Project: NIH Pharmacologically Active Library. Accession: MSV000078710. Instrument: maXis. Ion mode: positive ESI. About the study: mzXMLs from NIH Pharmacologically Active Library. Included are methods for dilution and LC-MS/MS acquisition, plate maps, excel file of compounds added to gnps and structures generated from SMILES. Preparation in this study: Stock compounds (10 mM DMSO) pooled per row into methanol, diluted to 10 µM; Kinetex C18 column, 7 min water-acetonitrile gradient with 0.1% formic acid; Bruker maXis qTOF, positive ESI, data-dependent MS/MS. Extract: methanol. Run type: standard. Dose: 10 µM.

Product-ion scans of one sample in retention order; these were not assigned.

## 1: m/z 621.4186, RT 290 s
m/z: 105.0534 height: 16, m/z: 154.0869 height: 20, m/z: 203.0587 height: 15, m/z: 281.2108 height: 4, m/z: 308.3014 height: 18, m/z: 339.8771 height: 19, m/z: 357.0559 height: 16, m/z: 374.0459 height: 17, m/z: 386.2032 height: 10, m/z: 389.2091 height: 14, m/z: 391.2339 height: 18, m/z: 401.9475 height: 18, m/z: 420.8557 height: 10, m/z: 426.2339 height: 12, m/z: 430.5222 height: 18, m/z: 430.8320 height: 8, m/z: 435.0064 height: 13, m/z: 444.2877 height: 16, m/z: 471.7938 height: 18, m/z: 488.3297 height: 10, m/z: 502.1934 height: 9, m/z: 547.3488 height: 11, m/z: 561.3320 height: 12, m/z: 576.5951 height: 5, m/z: 583.9017 height: 17, m/z: 619.3702 height: 17, m/z: 621.4180 height: 100

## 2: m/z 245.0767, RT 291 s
m/z: 109.0172 height: 13, m/z: 115.0439 height: 51, m/z: 125.9634 height: 23, m/z: 129.9914 height: 36, m/z: 134.0939 height: 46, m/z: 134.9439 height: 40, m/z: 141.0483 height: 42, m/z: 145.1362 height: 38, m/z: 158.0941 height: 62, m/z: 159.1004 height: 100, m/z: 160.1087 height: 31, m/z: 163.1426 height: 34, m/z: 168.9723 height: 26, m/z: 176.9343 height: 48, m/z: 186.0883 height: 75, m/z: 187.1105 height: 48, m/z: 187.1759 height: 10, m/z: 188.0974 height: 59, m/z: 192.9684 height: 75, m/z: 200.1113 height: 41, m/z: 214.1103 height: 31, m/z: 215.0871 height: 40, m/z: 228.0924 height: 32

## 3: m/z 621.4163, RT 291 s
m/z: 164.9270 height: 10, m/z: 208.9203 height: 6, m/z: 210.9100 height: 6, m/z: 261.1584 height: 7, m/z: 290.0710 height: 8, m/z: 310.0337 height: 8, m/z: 349.1793 height: 7, m/z: 355.8534 height: 10, m/z: 361.3562 height: 10, m/z: 362.3482 height: 10, m/z: 364.0665 height: 10, m/z: 404.7977 height: 8, m/z: 408.1443 height: 8, m/z: 421.9466 height: 7, m/z: 431.1378 height: 10, m/z: 436.7849 height: 7, m/z: 440.4072 height: 7, m/z: 446.9725 height: 8, m/z: 457.2988 height: 6, m/z: 472.9401 height: 8, m/z: 481.2086 height: 7, m/z: 484.2566 height: 8, m/z: 505.1370 height: 7, m/z: 512.1260 height: 7, m/z: 561.0963 height: 7, m/z: 561.3038 height: 8, m/z: 565.3711 height: 8, m/z: 621.4214 height: 100

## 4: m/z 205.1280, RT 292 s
m/z: 75.9266 height: 28, m/z: 89.9097 height: 9, m/z: 115.0523 height: 55, m/z: 115.0801 height: 9, m/z: 116.0579 height: 22, m/z: 117.0713 height: 60, m/z: 133.0454 height: 31, m/z: 140.9538 height: 22, m/z: 147.9794 height: 28, m/z: 151.0311 height: 30, m/z: 157.0185 height: 8, m/z: 162.9266 height: 8, m/z: 170.0451 height: 22, m/z: 172.0416 height: 39, m/z: 181.0670 height: 38, m/z: 182.0472 height: 30, m/z: 183.0602 height: 100, m/z: 183.1082 height: 36, m/z: 184.0575 height: 28, m/z: 184.1142 height: 7, m/z: 201.0480 height: 52, m/z: 202.0644 height: 11

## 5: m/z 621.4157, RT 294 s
m/z: 203.0626 height: 3, m/z: 256.9874 height: 2, m/z: 266.9477 height: 2, m/z: 271.1624 height: 3, m/z: 290.0981 height: 2, m/z: 305.1677 height: 2, m/z: 319.0419 height: 2, m/z: 338.9568 height: 2, m/z: 350.8923 height: 2, m/z: 354.8854 height: 3, m/z: 364.3438 height: 3, m/z: 371.2489 height: 3, m/z: 377.9478 height: 2, m/z: 415.9296 height: 4, m/z: 457.8822 height: 2, m/z: 465.2068 height: 2, m/z: 487.3143 height: 3, m/z: 488.3825 height: 2, m/z: 543.7739 height: 2, m/z: 544.4471 height: 2, m/z: 549.5490 height: 2, m/z: 556.4762 height: 2, m/z: 560.3800 height: 2, m/z: 572.0923 height: 2, m/z: 592.9205 height: 2, m/z: 604.9713 height: 3, m/z: 618.9048 height: 2, m/z: 621.4155 height: 100

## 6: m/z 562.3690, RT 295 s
m/z: 102.0899 height: 25, m/z: 123.1131 height: 23, m/z: 158.9574 height: 25, m/z: 196.0217 height: 30, m/z: 210.1188 height: 23, m/z: 219.1766 height: 25, m/z: 224.9889 height: 30, m/z: 257.9551 height: 26, m/z: 262.9079 height: 26, m/z: 264.1519 height: 32, m/z: 266.1727 height: 24, m/z: 266.2717 height: 27, m/z: 277.0310 height: 26, m/z: 283.1802 height: 21, m/z: 306.2025 height: 26, m/z: 309.3507 height: 33, m/z: 310.8719 height: 24, m/z: 313.0902 height: 22, m/z: 349.1644 height: 24, m/z: 362.2661 height: 100, m/z: 363.2658 height: 48, m/z: 372.9074 height: 31, m/z: 395.2598 height: 21, m/z: 404.4134 height: 25, m/z: 420.0966 height: 25, m/z: 451.2707 height: 25, m/z: 537.1663 height: 24, m/z: 562.3688 height: 49

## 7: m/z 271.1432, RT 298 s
m/z: 91.0608 height: 24, m/z: 93.9224 height: 21, m/z: 95.0484 height: 23, m/z: 105.0636 height: 21, m/z: 109.0982 height: 21, m/z: 110.9710 height: 23, m/z: 115.8737 height: 26, m/z: 116.0580 height: 23, m/z: 132.0944 height: 30, m/z: 133.1005 height: 21, m/z: 141.0137 height: 31, m/z: 143.0837 height: 22, m/z: 145.0978 height: 23, m/z: 146.0935 height: 23, m/z: 147.1179 height: 25, m/z: 148.1247 height: 24, m/z: 159.0172 height: 100, m/z: 160.0257 height: 18, m/z: 161.0899 height: 34, m/z: 171.1057 height: 23, m/z: 177.1568 height: 27, m/z: 182.0755 height: 20, m/z: 185.1257 height: 30, m/z: 198.1228 height: 29, m/z: 203.1708 height: 19, m/z: 236.0054 height: 21, m/z: 252.0498 height: 21, m/z: 269.2158 height: 20

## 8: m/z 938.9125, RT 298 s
m/z: 134.9994 height: 6, m/z: 203.0350 height: 7, m/z: 219.0348 height: 8, m/z: 229.7758 height: 6, m/z: 248.2503 height: 6, m/z: 264.9126 height: 6, m/z: 282.9826 height: 7, m/z: 301.1132 height: 6, m/z: 304.9938 height: 7, m/z: 334.9421 height: 9, m/z: 336.9387 height: 16, m/z: 337.9608 height: 7, m/z: 338.9341 height: 6, m/z: 344.9762 height: 7, m/z: 345.0077 height: 7, m/z: 426.2093 height: 7, m/z: 474.2742 height: 7, m/z: 481.7109 height: 7, m/z: 498.9237 height: 55, m/z: 499.9289 height: 18, m/z: 500.9197 height: 100, m/z: 501.9236 height: 49, m/z: 502.9217 height: 79, m/z: 503.9148 height: 9, m/z: 504.9170 height: 21, m/z: 549.1151 height: 7, m/z: 602.2231 height: 7, m/z: 934.9378 height: 6

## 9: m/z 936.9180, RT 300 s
m/z: 59.9814 height: 14, m/z: 158.9624 height: 12, m/z: 161.9779 height: 14, m/z: 180.9855 height: 15, m/z: 205.7906 height: 15, m/z: 282.9592 height: 15, m/z: 298.9407 height: 13, m/z: 303.9312 height: 12, m/z: 305.9331 height: 12, m/z: 318.9921 height: 12, m/z: 322.0316 height: 13, m/z: 326.9773 height: 17, m/z: 328.9474 height: 15, m/z: 334.9367 height: 17, m/z: 336.9446 height: 15, m/z: 397.3956 height: 12, m/z: 403.7133 height: 13, m/z: 498.9221 height: 62, m/z: 500.9247 height: 100, m/z: 501.9217 height: 51, m/z: 502.9192 height: 48, m/z: 503.1797 height: 12, m/z: 503.9135 height: 21, m/z: 504.9182 height: 16, m/z: 507.0401 height: 12, m/z: 644.8145 height: 14, m/z: 669.3797 height: 12, m/z: 687.7435 height: 12

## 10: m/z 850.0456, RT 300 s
m/z: 134.9971 height: 39, m/z: 203.0417 height: 41, m/z: 249.1763 height: 49, m/z: 301.2169 height: 33, m/z: 315.0974 height: 38, m/z: 333.1628 height: 46, m/z: 361.1257 height: 36, m/z: 391.9351 height: 37, m/z: 411.4846 height: 38, m/z: 431.8242 height: 39, m/z: 443.1600 height: 34, m/z: 517.9440 height: 50, m/z: 532.9769 height: 39, m/z: 537.3906 height: 30, m/z: 565.1820 height: 39, m/z: 621.3881 height: 42, m/z: 636.2612 height: 48, m/z: 655.9662 height: 39, m/z: 656.6954 height: 36, m/z: 662.0311 height: 47, m/z: 665.9545 height: 37, m/z: 675.9606 height: 41, m/z: 699.6221 height: 30, m/z: 745.8850 height: 36, m/z: 755.4554 height: 31, m/z: 808.0082 height: 92, m/z: 809.0097 height: 100, m/z: 810.4034 height: 34

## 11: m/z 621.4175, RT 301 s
m/z: 132.9857 height: 36, m/z: 168.9360 height: 34, m/z: 250.1857 height: 34, m/z: 260.1687 height: 56, m/z: 269.1080 height: 29, m/z: 309.0977 height: 54, m/z: 327.1161 height: 40, m/z: 328.0959 height: 24, m/z: 329.0881 height: 24, m/z: 337.1050 height: 50, m/z: 339.0593 height: 30, m/z: 359.0557 height: 36, m/z: 385.3001 height: 40, m/z: 411.3714 height: 26, m/z: 441.2722 height: 44, m/z: 447.2334 height: 28, m/z: 450.7972 height: 33, m/z: 455.7678 height: 23, m/z: 460.9793 height: 33, m/z: 473.9664 height: 31, m/z: 526.4307 height: 29, m/z: 539.3966 height: 26, m/z: 565.9485 height: 27, m/z: 604.3936 height: 49, m/z: 619.4016 height: 100, m/z: 619.4791 height: 43, m/z: 619.8458 height: 34, m/z: 621.4138 height: 94

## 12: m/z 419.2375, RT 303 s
m/z: 105.0697 height: 22, m/z: 107.0838 height: 42, m/z: 119.0836 height: 30, m/z: 131.0692 height: 19, m/z: 131.0852 height: 19, m/z: 143.0813 height: 50, m/z: 155.0544 height: 23, m/z: 166.9962 height: 25, m/z: 170.1047 height: 27, m/z: 173.1267 height: 22, m/z: 175.0964 height: 26, m/z: 187.1086 height: 32, m/z: 205.0488 height: 28, m/z: 205.0745 height: 37, m/z: 205.1115 height: 30, m/z: 225.1142 height: 19, m/z: 228.1495 height: 28, m/z: 261.2130 height: 21, m/z: 286.9842 height: 22, m/z: 287.1798 height: 21, m/z: 297.1818 height: 24, m/z: 313.2063 height: 20, m/z: 315.8466 height: 24, m/z: 335.1564 height: 21, m/z: 340.1266 height: 25, m/z: 341.2123 height: 100, m/z: 392.1280 height: 25, m/z: 417.2373 height: 19

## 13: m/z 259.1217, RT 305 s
m/z: 64.9869 height: 18, m/z: 89.0437 height: 21, m/z: 102.0499 height: 20, m/z: 114.9543 height: 18, m/z: 115.0530 height: 29, m/z: 130.0625 height: 100, m/z: 131.0580 height: 18, m/z: 142.0631 height: 53, m/z: 143.0695 height: 34, m/z: 154.0821 height: 21, m/z: 155.0892 height: 18, m/z: 173.1164 height: 20, m/z: 173.1347 height: 19, m/z: 182.0971 height: 18, m/z: 192.1317 height: 19, m/z: 195.0867 height: 19, m/z: 197.1325 height: 18, m/z: 198.1062 height: 18, m/z: 216.9361 height: 23, m/z: 217.0826 height: 39, m/z: 220.0694 height: 18, m/z: 227.1527 height: 18, m/z: 231.1013 height: 20, m/z: 241.0906 height: 18, m/z: 242.0863 height: 30, m/z: 244.0981 height: 17, m/z: 256.0913 height: 19, m/z: 259.1234 height: 28

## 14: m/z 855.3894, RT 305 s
m/z: 206.9259 height: 9, m/z: 285.1062 height: 7, m/z: 297.9856 height: 7, m/z: 327.6746 height: 8, m/z: 341.2180 height: 8, m/z: 342.1673 height: 7, m/z: 363.1901 height: 8, m/z: 364.7318 height: 8, m/z: 368.8829 height: 8, m/z: 372.0972 height: 8, m/z: 380.1487 height: 9, m/z: 381.4192 height: 7, m/z: 405.6715 height: 7, m/z: 414.1823 height: 7, m/z: 414.2876 height: 8, m/z: 419.2529 height: 8, m/z: 431.1465 height: 9, m/z: 435.9663 height: 7, m/z: 436.1741 height: 8, m/z: 437.1946 height: 31, m/z: 438.1945 height: 7, m/z: 439.1879 height: 100, m/z: 440.1894 height: 36, m/z: 441.1904 height: 14, m/z: 442.1093 height: 7, m/z: 457.2031 height: 28, m/z: 556.0729 height: 9, m/z: 569.2637 height: 9

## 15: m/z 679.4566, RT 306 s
m/z: 102.8800 height: 4, m/z: 132.9950 height: 5, m/z: 145.0620 height: 4, m/z: 171.1214 height: 4, m/z: 179.0881 height: 4, m/z: 261.0815 height: 3, m/z: 261.1692 height: 4, m/z: 265.1396 height: 3, m/z: 277.8004 height: 3, m/z: 303.7822 height: 5, m/z: 325.8972 height: 3, m/z: 341.1886 height: 3, m/z: 387.1899 height: 4, m/z: 429.2846 height: 4, m/z: 439.1859 height: 9, m/z: 439.9232 height: 3, m/z: 441.2016 height: 4, m/z: 460.4500 height: 3, m/z: 461.0994 height: 3, m/z: 473.1700 height: 3, m/z: 502.1492 height: 3, m/z: 509.1581 height: 4, m/z: 524.4557 height: 3, m/z: 536.1709 height: 3, m/z: 593.7354 height: 3, m/z: 655.7729 height: 3, m/z: 661.4274 height: 4, m/z: 679.4589 height: 100

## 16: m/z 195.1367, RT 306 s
m/z: 87.9260 height: 17, m/z: 105.0515 height: 17, m/z: 106.0637 height: 14, m/z: 110.0985 height: 15, m/z: 116.9281 height: 15, m/z: 119.0686 height: 18, m/z: 120.9502 height: 21, m/z: 121.9900 height: 16, m/z: 123.9765 height: 15, m/z: 132.0465 height: 21, m/z: 134.0607 height: 48, m/z: 137.0702 height: 24, m/z: 145.0308 height: 14, m/z: 150.0554 height: 27, m/z: 151.0601 height: 100, m/z: 152.1463 height: 7, m/z: 163.0640 height: 15, m/z: 165.0294 height: 15, m/z: 165.0755 height: 16, m/z: 166.0876 height: 21, m/z: 174.9702 height: 11, m/z: 179.0913 height: 17, m/z: 180.0830 height: 13

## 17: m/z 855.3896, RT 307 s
m/z: 132.1173 height: 7, m/z: 155.1635 height: 6, m/z: 158.9699 height: 6, m/z: 256.1967 height: 5, m/z: 287.8212 height: 5, m/z: 316.8805 height: 6, m/z: 323.1827 height: 5, m/z: 325.2003 height: 5, m/z: 341.2122 height: 14, m/z: 353.7203 height: 6, m/z: 353.9936 height: 6, m/z: 355.0767 height: 5, m/z: 381.2090 height: 6, m/z: 382.1617 height: 5, m/z: 431.1378 height: 5, m/z: 437.1939 height: 11, m/z: 438.2006 height: 10, m/z: 439.1879 height: 100, m/z: 440.1898 height: 35, m/z: 441.1904 height: 13, m/z: 442.1996 height: 18, m/z: 457.2013 height: 17, m/z: 459.1906 height: 5, m/z: 467.1493 height: 5, m/z: 479.1849 height: 6, m/z: 510.1506 height: 5, m/z: 558.1442 height: 7, m/z: 656.5423 height: 6

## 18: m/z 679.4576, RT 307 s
m/z: 261.1488 height: 3, m/z: 261.1810 height: 3, m/z: 263.1242 height: 2, m/z: 265.1529 height: 4, m/z: 279.0855 height: 3, m/z: 331.2219 height: 2, m/z: 341.2067 height: 4, m/z: 348.0385 height: 3, m/z: 351.4256 height: 2, m/z: 367.9581 height: 2, m/z: 369.1924 height: 2, m/z: 402.7141 height: 2, m/z: 439.1811 height: 4, m/z: 439.2121 height: 3, m/z: 440.1717 height: 2, m/z: 447.1661 height: 3, m/z: 454.5068 height: 3, m/z: 456.1589 height: 3, m/z: 459.1010 height: 2, m/z: 545.6553 height: 2, m/z: 556.4527 height: 3, m/z: 557.1290 height: 3, m/z: 575.7065 height: 2, m/z: 593.0804 height: 3, m/z: 639.9968 height: 3, m/z: 664.6402 height: 3, m/z: 677.3333 height: 2, m/z: 679.4589 height: 100

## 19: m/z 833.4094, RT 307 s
m/z: 146.8509 height: 8, m/z: 181.0992 height: 10, m/z: 187.0997 height: 8, m/z: 188.1193 height: 9, m/z: 194.1175 height: 8, m/z: 194.1535 height: 11, m/z: 195.1227 height: 8, m/z: 198.9109 height: 12, m/z: 220.1667 height: 8, m/z: 230.9328 height: 9, m/z: 254.9240 height: 9, m/z: 260.9077 height: 11, m/z: 316.9124 height: 8, m/z: 324.1960 height: 10, m/z: 341.0487 height: 10, m/z: 341.2080 height: 100, m/z: 342.2123 height: 32, m/z: 343.2098 height: 8, m/z: 412.8746 height: 10, m/z: 421.3499 height: 9, m/z: 422.1592 height: 8, m/z: 436.0948 height: 10, m/z: 455.1477 height: 8, m/z: 464.8592 height: 9, m/z: 497.1881 height: 13, m/z: 538.3854 height: 10, m/z: 563.9429 height: 9, m/z: 808.0253 height: 11

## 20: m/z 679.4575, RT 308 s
m/z: 155.0667 height: 2, m/z: 247.1194 height: 2, m/z: 259.0622 height: 2, m/z: 261.1165 height: 2, m/z: 261.1434 height: 4, m/z: 267.1655 height: 2, m/z: 271.0836 height: 2, m/z: 273.1621 height: 2, m/z: 295.7869 height: 2, m/z: 309.1231 height: 2, m/z: 331.1981 height: 2, m/z: 370.0876 height: 2, m/z: 373.2301 height: 2, m/z: 404.2411 height: 2, m/z: 439.1841 height: 3, m/z: 440.1982 height: 2, m/z: 464.4814 height: 2, m/z: 477.5262 height: 2, m/z: 478.0613 height: 2, m/z: 487.3243 height: 2, m/z: 497.4631 height: 2, m/z: 517.9029 height: 2, m/z: 577.9099 height: 2, m/z: 578.1731 height: 2, m/z: 602.6821 height: 2, m/z: 603.0926 height: 2, m/z: 671.3840 height: 2, m/z: 679.4561 height: 100

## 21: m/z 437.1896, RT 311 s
m/z: 94.0711 height: 29, m/z: 110.9250 height: 67, m/z: 119.0838 height: 75, m/z: 130.0506 height: 69, m/z: 131.0626 height: 63, m/z: 132.8918 height: 62, m/z: 134.0600 height: 83, m/z: 137.1098 height: 62, m/z: 157.8328 height: 60, m/z: 173.0929 height: 85, m/z: 175.8322 height: 44, m/z: 191.0683 height: 67, m/z: 197.0962 height: 87, m/z: 206.1507 height: 92, m/z: 213.1506 height: 94, m/z: 225.1564 height: 29, m/z: 226.9219 height: 48, m/z: 239.9450 height: 42, m/z: 277.1772 height: 100, m/z: 281.1144 height: 56, m/z: 284.1929 height: 69, m/z: 303.1062 height: 87, m/z: 314.8610 height: 69, m/z: 323.2510 height: 79, m/z: 337.0470 height: 79, m/z: 363.2357 height: 75, m/z: 409.9280 height: 25, m/z: 435.2685 height: 94

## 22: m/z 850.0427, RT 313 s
m/z: 107.0067 height: 4, m/z: 141.0343 height: 3, m/z: 157.0761 height: 3, m/z: 189.0406 height: 3, m/z: 201.8554 height: 3, m/z: 203.8852 height: 4, m/z: 273.2743 height: 4, m/z: 292.9259 height: 3, m/z: 303.1177 height: 5, m/z: 306.0658 height: 3, m/z: 332.3063 height: 3, m/z: 393.3041 height: 3, m/z: 433.9657 height: 3, m/z: 437.1929 height: 100, m/z: 438.1976 height: 25, m/z: 438.2569 height: 4, m/z: 439.1952 height: 13, m/z: 440.1907 height: 3, m/z: 495.9292 height: 3, m/z: 520.7841 height: 3, m/z: 563.9767 height: 3, m/z: 569.8008 height: 3, m/z: 589.1616 height: 3, m/z: 621.5972 height: 3, m/z: 624.1505 height: 3, m/z: 650.0773 height: 3, m/z: 794.5610 height: 3, m/z: 807.9854 height: 5

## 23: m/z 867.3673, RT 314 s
m/z: 124.1472 height: 3, m/z: 134.9995 height: 3, m/z: 135.8472 height: 4, m/z: 190.8812 height: 4, m/z: 232.0080 height: 4, m/z: 241.0777 height: 4, m/z: 246.9601 height: 4, m/z: 329.0812 height: 3, m/z: 347.1889 height: 3, m/z: 352.0492 height: 4, m/z: 355.4408 height: 3, m/z: 403.4376 height: 4, m/z: 406.9753 height: 5, m/z: 410.7302 height: 4, m/z: 413.7529 height: 3, m/z: 427.2251 height: 4, m/z: 436.3777 height: 4, m/z: 437.1936 height: 7, m/z: 451.0950 height: 4, m/z: 453.1651 height: 100, m/z: 454.1689 height: 29, m/z: 455.1721 height: 10, m/z: 477.4701 height: 3, m/z: 484.8177 height: 4, m/z: 597.8599 height: 3, m/z: 684.1053 height: 3, m/z: 787.1775 height: 3, m/z: 789.2562 height: 3

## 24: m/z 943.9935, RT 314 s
m/z: 163.0182 height: 30, m/z: 166.0230 height: 22, m/z: 307.1843 height: 42, m/z: 323.1328 height: 35, m/z: 421.1377 height: 39, m/z: 433.2442 height: 22, m/z: 437.1955 height: 100, m/z: 457.1800 height: 22, m/z: 471.8503 height: 22, m/z: 492.8664 height: 25, m/z: 493.1492 height: 21, m/z: 514.2816 height: 17, m/z: 515.1486 height: 17, m/z: 546.8651 height: 29, m/z: 549.7546 height: 18, m/z: 551.8380 height: 22, m/z: 590.7951 height: 16, m/z: 616.1947 height: 21, m/z: 616.3824 height: 33, m/z: 638.4523 height: 22, m/z: 646.7621 height: 18, m/z: 693.1462 height: 31, m/z: 707.0174 height: 31, m/z: 731.8569 height: 21, m/z: 801.5438 height: 20, m/z: 823.0236 height: 22, m/z: 884.8062 height: 29, m/z: 943.9888 height: 28

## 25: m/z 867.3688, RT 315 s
m/z: 119.0859 height: 6, m/z: 153.9461 height: 6, m/z: 158.9649 height: 7, m/z: 198.8267 height: 5, m/z: 271.8873 height: 5, m/z: 287.8381 height: 5, m/z: 324.2069 height: 6, m/z: 359.2558 height: 7, m/z: 365.8880 height: 5, m/z: 394.9197 height: 5, m/z: 419.2038 height: 6, m/z: 437.1855 height: 10, m/z: 438.1994 height: 11, m/z: 453.1660 height: 100, m/z: 453.7307 height: 5, m/z: 454.0391 height: 6, m/z: 454.1748 height: 33, m/z: 455.1649 height: 17, m/z: 456.1643 height: 5, m/z: 530.4114 height: 7, m/z: 611.3867 height: 6, m/z: 620.0294 height: 7, m/z: 656.7924 height: 5, m/z: 680.4139 height: 7, m/z: 706.1971 height: 7, m/z: 737.0240 height: 5, m/z: 750.6599 height: 8, m/z: 751.3581 height: 6

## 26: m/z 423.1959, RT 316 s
m/z: 114.0895 height: 7, m/z: 132.0853 height: 9, m/z: 145.0475 height: 7, m/z: 172.0887 height: 5, m/z: 185.1637 height: 7, m/z: 220.9293 height: 5, m/z: 222.9040 height: 7, m/z: 248.9879 height: 6, m/z: 252.0341 height: 8, m/z: 256.9205 height: 6, m/z: 257.0705 height: 6, m/z: 267.1592 height: 6, m/z: 272.0909 height: 6, m/z: 274.1137 height: 9, m/z: 275.9126 height: 10, m/z: 280.0007 height: 8, m/z: 281.1142 height: 7, m/z: 282.1731 height: 6, m/z: 313.2030 height: 8, m/z: 324.8308 height: 7, m/z: 332.2106 height: 6, m/z: 338.7993 height: 7, m/z: 348.8894 height: 6, m/z: 359.2596 height: 6, m/z: 370.0917 height: 7, m/z: 375.4100 height: 8, m/z: 408.1123 height: 7, m/z: 423.1997 height: 100

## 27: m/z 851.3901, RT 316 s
m/z: 125.8317 height: 11, m/z: 242.0583 height: 11, m/z: 251.1281 height: 12, m/z: 303.1267 height: 12, m/z: 306.8599 height: 11, m/z: 308.0884 height: 11, m/z: 337.1125 height: 10, m/z: 391.0727 height: 10, m/z: 414.2712 height: 14, m/z: 423.1843 height: 14, m/z: 436.9682 height: 11, m/z: 437.1882 height: 100, m/z: 438.1924 height: 30, m/z: 451.9349 height: 10, m/z: 452.0154 height: 10, m/z: 460.9924 height: 10, m/z: 461.1163 height: 10, m/z: 461.9159 height: 12, m/z: 478.8323 height: 10, m/z: 503.7470 height: 12, m/z: 533.9147 height: 12, m/z: 552.7453 height: 11, m/z: 598.7897 height: 14, m/z: 641.1355 height: 10, m/z: 675.9740 height: 26, m/z: 807.9822 height: 20, m/z: 808.0048 height: 18, m/z: 845.2076 height: 10

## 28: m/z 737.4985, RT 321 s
m/z: 132.0784 height: 7, m/z: 134.9970 height: 8, m/z: 170.1878 height: 8, m/z: 217.0883 height: 8, m/z: 263.0047 height: 8, m/z: 277.1404 height: 7, m/z: 284.0885 height: 8, m/z: 291.1533 height: 8, m/z: 306.1663 height: 7, m/z: 348.9561 height: 8, m/z: 359.1651 height: 8, m/z: 382.8155 height: 7, m/z: 402.0273 height: 8, m/z: 414.7532 height: 10, m/z: 417.8110 height: 9, m/z: 429.9649 height: 10, m/z: 438.1962 height: 7, m/z: 461.9370 height: 7, m/z: 528.7943 height: 8, m/z: 529.1971 height: 9, m/z: 532.2325 height: 8, m/z: 539.8960 height: 8, m/z: 571.7400 height: 10, m/z: 630.6454 height: 7, m/z: 690.7269 height: 7, m/z: 712.9141 height: 7, m/z: 719.0974 height: 8, m/z: 737.5025 height: 100

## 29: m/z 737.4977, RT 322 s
m/z: 80.9500 height: 7, m/z: 107.9683 height: 7, m/z: 211.0172 height: 5, m/z: 213.1157 height: 6, m/z: 247.9997 height: 9, m/z: 273.1196 height: 7, m/z: 284.9348 height: 6, m/z: 291.1625 height: 9, m/z: 318.9426 height: 7, m/z: 326.2027 height: 8, m/z: 331.2222 height: 6, m/z: 369.8890 height: 7, m/z: 384.8397 height: 6, m/z: 385.1716 height: 6, m/z: 406.8951 height: 7, m/z: 426.7193 height: 6, m/z: 432.9751 height: 6, m/z: 507.0674 height: 6, m/z: 531.0950 height: 7, m/z: 536.9362 height: 7, m/z: 563.3290 height: 8, m/z: 581.1737 height: 6, m/z: 588.6541 height: 6, m/z: 595.9344 height: 7, m/z: 614.6987 height: 6, m/z: 673.9763 height: 7, m/z: 691.2979 height: 8, m/z: 737.5032 height: 100

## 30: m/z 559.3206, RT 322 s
m/z: 136.9817 height: 22, m/z: 166.0743 height: 16, m/z: 211.0259 height: 19, m/z: 216.9419 height: 14, m/z: 231.1418 height: 19, m/z: 234.1442 height: 18, m/z: 258.8960 height: 19, m/z: 272.0975 height: 15, m/z: 275.8367 height: 13, m/z: 290.8752 height: 24, m/z: 291.1544 height: 100, m/z: 292.1546 height: 39, m/z: 293.1779 height: 27, m/z: 307.1460 height: 18, m/z: 341.9391 height: 19, m/z: 347.1741 height: 15, m/z: 353.1256 height: 17, m/z: 368.9212 height: 15, m/z: 387.8128 height: 15, m/z: 395.1652 height: 26, m/z: 419.1796 height: 14, m/z: 436.7812 height: 18, m/z: 454.9868 height: 15, m/z: 468.0621 height: 24, m/z: 498.1254 height: 33, m/z: 517.0704 height: 14, m/z: 523.2349 height: 18, m/z: 556.8570 height: 19
